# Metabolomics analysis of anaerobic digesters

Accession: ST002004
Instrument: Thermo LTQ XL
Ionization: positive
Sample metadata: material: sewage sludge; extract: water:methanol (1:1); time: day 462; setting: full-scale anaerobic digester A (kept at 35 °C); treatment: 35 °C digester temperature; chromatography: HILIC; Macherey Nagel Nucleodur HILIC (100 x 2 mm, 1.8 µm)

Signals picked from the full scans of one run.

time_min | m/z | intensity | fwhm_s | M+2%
23.34 | 83.060 | 8.4e3 | 27 | -
23.38 | 176.139 | 6.1e4 | 151 | -
23.38 | 81.044 | 8.3e3 | 12 | -
23.38 | 546.399 | 8.2e3 | 12 | -
23.40 | 81.987 | 2.3e4 | 26 | -
23.43 | 146.980 | 7.7e3 | 37 | -
23.44 | 96.921 | 1.0e4 | 21 | -
23.44 | 503.376 | 9.7e3 | 15 | -
23.46 | 60.044 | 3.9e5 | 7 | -
23.46 | 64.015 | 1.8e5 | 5 | -
23.46 | 81.987 | 2.4e4 | 15 | -
23.46 | 105.042 | 8.1e3 | 14 | -
23.46 | 526.429 | 7.8e3 | 13 | -
23.46 | 243.287 | 7.0e3 | 17 | -
23.47 | 164.079 | 1.4e4 | 31 | -
23.49 | 289.112 | 7.6e3 | 5 | -
23.50 | 165.109 | 2.3e5 | 4 | -
23.52 | 286.107 | 1.4e4 | 9 | -
23.52 | 104.992 | 7.1e3 | 11 | -
23.53 | 325.072 | 1.3e4 | 38 | -
23.53 | 59.061 | 1.2e4 | 8 | -
23.53 | 100.112 | 7.0e3 | 11 | -
23.55 | 123.091 | 2.6e5 | 9 | -
23.55 | 391.284 | 9.7e3 | 19 | -
23.56 | 479.275 | 1.8e4 | 18 | -
23.56 | 95.060 | 7.9e3 | 58 | -
23.59 | 165.109 | 2.3e5 | 18 | -
23.59 | 247.209 | 7.8e3 | 29 | -
23.61 | 123.091 | 2.6e5 | 6 | -
23.62 | 60.044 | 3.6e5 | 5 | -
23.64 | 286.121 | 1.5e4 | 22 | -
23.64 | 164.140 | 1.2e4 | 31 | -
23.64 | 326.067 | 1.1e4 | 37 | -
23.66 | 268.096 | 2.1e4 | 10 | -
23.66 | 168.122 | 8.3e3 | 8 | -
23.66 | 378.321 | 8.1e3 | 15 | -
23.69 | 64.015 | 1.9e5 | 20 | -
23.70 | 60.044 | 3.8e5 | 7 | -
23.70 | 286.120 | 2.0e4 | 22 | -
23.70 | 114.091 | 1.6e4 | 37 | -
23.72 | 263.178 | 9.9e3 | 28 | -
23.73 | 56.049 | 7.1e3 | 44 | -
23.75 | 123.091 | 2.9e5 | 16 | -
23.75 | 415.324 | 7.6e3 | 46 | -
23.78 | 286.107 | 1.4e4 | 22 | -
23.79 | 118.086 | 1.2e5 | 41 | -
23.79 | 164.101 | 1.4e4 | 10 | -
23.79 | 96.921 | 8.8e3 | 23 | -
23.79 | 194.117 | 7.5e3 | 13 | -
23.81 | 398.002 | 1.5e4 | 41 | -
23.81 | 81.044 | 1.1e4 | 45 | -
23.81 | 391.224 | 7.3e3 | 25 | -
23.82 | 79.989 | 3.8e5 | 5 | -
23.82 | 164.107 | 5.3e4 | 5 | -
23.82 | 222.162 | 1.2e4 | 14 | -
23.82 | 267.171 | 7.0e3 | 16 | -
23.85 | 178.125 | 1.6e4 | 33 | -
23.85 | 268.102 | 9.1e3 | 22 | -
23.87 | 60.044 | 4.1e5 | 20 | -
23.88 | 83.060 | 9.4e3 | 29 | -
23.88 | 503.376 | 8.2e3 | 19 | -
23.90 | 164.119 | 1.1e4 | 25 | -
23.93 | 74.096 | 9.9e4 | 33 | -
23.93 | 438.379 | 1.0e4 | 6 | -
23.93 | 104.107 | 7.0e3 | 64 | -
23.94 | 164.079 | 1.0e4 | 10 | -
23.94 | 345.169 | 8.0e3 | 28 | -
23.96 | 118.086 | 1.1e5 | 24 | -
23.96 | 458.349 | 2.0e4 | 9 | -
23.96 | 164.049 | 1.2e4 | 50 | -
23.97 | 222.163 | 1.2e4 | 30 | -
23.99 | 164.113 | 5.0e4 | 34 | -
23.99 | 286.121 | 1.0e4 | 10 | -
23.99 | 165.965 | 8.3e3 | 8 | -
23.99 | 164.127 | 7.2e3 | 18 | -
24.00 | 88.075 | 7.5e4 | 137 | -
24.00 | 268.103 | 9.6e3 | 23 | -
24.03 | 164.116 | 2.4e4 | 14 | -
24.05 | 503.376 | 7.4e3 | 26 | -
24.08 | 325.072 | 1.2e4 | 15 | -
24.10 | 288.117 | 1.2e4 | 20 | -
24.11 | 117.113 | 9.0e4 | 65 | -
24.11 | 120.966 | 9.1e3 | 14 | -
24.14 | 95.024 | 8.0e3 | 43 | -
24.17 | 463.302 | 9.0e3 | 36 | -
24.19 | 114.091 | 8.2e3 | 9 | -
24.19 | 158.996 | 7.2e3 | 16 | -
24.22 | 287.116 | 7.1e4 | 10 | -
24.22 | 164.100 | 9.9e3 | 28 | -
24.22 | 166.114 | 8.0e3 | 20 | -
24.23 | 60.044 | 3.3e5 | 5 | -
24.25 | 64.015 | 1.7e5 | 5 | -
24.26 | 60.044 | 3.0e5 | 3 | -
24.26 | 112.895 | 2.5e4 | 36 | -
24.26 | 164.120 | 7.9e3 | 32 | -
24.26 | 146.099 | 7.4e3 | 30 | -
24.28 | 146.094 | 8.7e3 | 7 | -
24.29 | 79.989 | 4.1e5 | 6 | -
24.29 | 117.113 | 8.5e4 | 10 | -
24.31 | 95.060 | 8.1e3 | 52 | -
24.32 | 60.044 | 3.5e5 | 7 | -
24.34 | 287.116 | 7.1e4 | 27 | -
24.35 | 64.015 | 1.7e5 | 4 | -
24.37 | 105.042 | 6.9e3 | 27 | -
24.38 | 146.093 | 1.5e4 | 7 | -
24.40 | 164.140 | 8.4e3 | 24 | -
24.40 | 56.049 | 7.3e3 | 9 | -
24.42 | 79.989 | 4.1e5 | 8 | -
24.43 | 64.015 | 1.7e5 | 6 | -
24.43 | 123.091 | 1.7e5 | 6 | -
24.43 | 104.992 | 8.2e3 | 33 | -
24.45 | 112.895 | 3.0e4 | 28 | -
24.48 | 345.170 | 8.1e3 | 25 | -
24.49 | 81.987 | 1.8e4 | 5 | -
24.49 | 286.108 | 1.1e4 | 10 | -
24.51 | 164.114 | 2.8e4 | 8 | -
24.51 | 81.044 | 8.7e3 | 23 | -
24.51 | 114.893 | 7.5e3 | 5 | -
24.54 | 124.094 | 1.3e4 | 9 | -
24.58 | 96.921 | 1.3e4 | 12 | -
24.58 | 56.049 | 9.4e3 | 11 | -
24.58 | 503.376 | 7.1e3 | 8 | -
24.60 | 79.989 | 4.0e5 | 8 | -
24.60 | 60.044 | 3.4e5 | 5 | -
24.60 | 146.980 | 7.6e3 | 17 | -
24.61 | 325.072 | 1.4e4 | 39 | -
24.61 | 166.113 | 7.6e3 | 17 | -
24.63 | 326.067 | 1.3e4 | 9 | -
24.64 | 64.015 | 1.7e5 | 10 | -
24.69 | 124.095 | 8.2e3 | 22 | -
24.71 | 164.114 | 2.3e4 | 7 | -
24.71 | 59.059 | 2.1e4 | 12 | -
24.71 | 59.061 | 1.6e4 | 4 | -
24.72 | 146.094 | 8.5e3 | 13 | -
24.78 | 60.044 | 3.3e5 | 6 | -
24.78 | 64.015 | 1.7e5 | 6 | -
24.78 | 114.893 | 8.6e3 | 5 | -
24.78 | 471.933 | 7.6e3 | 8 | -
24.81 | 79.989 | 4.0e5 | 8 | -
24.83 | 60.044 | 3.1e5 | 10 | -
24.84 | 193.143 | 7.2e3 | 17 | -
